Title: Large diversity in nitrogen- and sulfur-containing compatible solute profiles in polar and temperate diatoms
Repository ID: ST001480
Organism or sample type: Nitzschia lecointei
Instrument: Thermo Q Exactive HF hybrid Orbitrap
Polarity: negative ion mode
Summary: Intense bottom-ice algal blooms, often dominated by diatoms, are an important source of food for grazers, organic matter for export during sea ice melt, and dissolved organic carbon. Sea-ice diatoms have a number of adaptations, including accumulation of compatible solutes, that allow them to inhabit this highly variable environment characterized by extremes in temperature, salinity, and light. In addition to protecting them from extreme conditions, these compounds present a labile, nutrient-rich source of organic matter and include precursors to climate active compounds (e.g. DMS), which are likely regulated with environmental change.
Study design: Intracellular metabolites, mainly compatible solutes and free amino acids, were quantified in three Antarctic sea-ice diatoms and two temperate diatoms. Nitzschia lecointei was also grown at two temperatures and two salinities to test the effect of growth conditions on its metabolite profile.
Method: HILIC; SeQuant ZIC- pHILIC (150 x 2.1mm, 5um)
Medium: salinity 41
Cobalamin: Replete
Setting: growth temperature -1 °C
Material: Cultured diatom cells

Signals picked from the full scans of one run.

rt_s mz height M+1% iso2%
1200 65.013 2.0e6 - -
1200 145.051 1.8e6 - -
1200 136.051 1.6e6 - -
1200 92.024 1.3e6 - -
1200 82.029 1.2e6 - -
1200 66.009 1.0e6 - -
1200 95.024 9.4e5 - -
1200 107.024 9.1e5 - -
1200 65.997 8.5e5 - -
1200 82.040 7.5e5 - -
1200 108.019 7.2e5 - -
1202 60.983 1.3e6 - -
1205 65.013 1.7e6 - -
1207 131.035 1.1e6 - -
1207 90.009 9.1e5 - -
1207 130.040 9.1e5 - -
1208 107.035 2.6e6 6 -
1211 107.035 2.6e6 - -
1211 60.983 1.1e6 - -
1215 90.970 1.7e6 - -
1217 96.959 1.5e6 - -
1218 61.002 1.1e6 - -
1222 107.035 3.4e6 6 -
1231 90.970 1.9e6 - -
1231 60.983 1.1e6 - -
1235 60.983 1.3e6 - -
1239 65.013 1.1e6 - -
1239 61.115 7.2e5 - -
1240 60.869 7.2e5 - -
1240 74.993 2.0e6 - -
1240 91.029 1.3e6 - -
1240 61.001 1.1e6 - -
1247 61.000 1.2e6 - -
1250 60.008 1.6e6 - -
1250 61.002 7.3e5 - -
1252 90.970 1.9e6 - -
1255 83.024 3.6e6 3 -
1255 91.029 2.3e6 - -
1255 68.013 2.1e6 - -
1255 65.013 2.1e6 - -
1255 66.009 1.3e6 - -
1255 105.045 1.0e6 - -
1255 95.024 9.7e5 - -
1255 108.019 9.2e5 - -
1255 90.009 7.1e5 - -
1256 60.983 1.3e6 - -
1258 156.012 8.7e6 - -
1265 131.035 1.0e6 - -
1269 60.983 1.2e6 - -
1270 74.993 1.9e6 - -
1270 61.001 8.2e5 - -
1280 90.970 1.8e6 - -
1281 132.056 1.9e6 - -
1281 91.029 1.6e6 - -
1283 329.206 8.5e5 - -
1288 90.970 1.8e6 - -
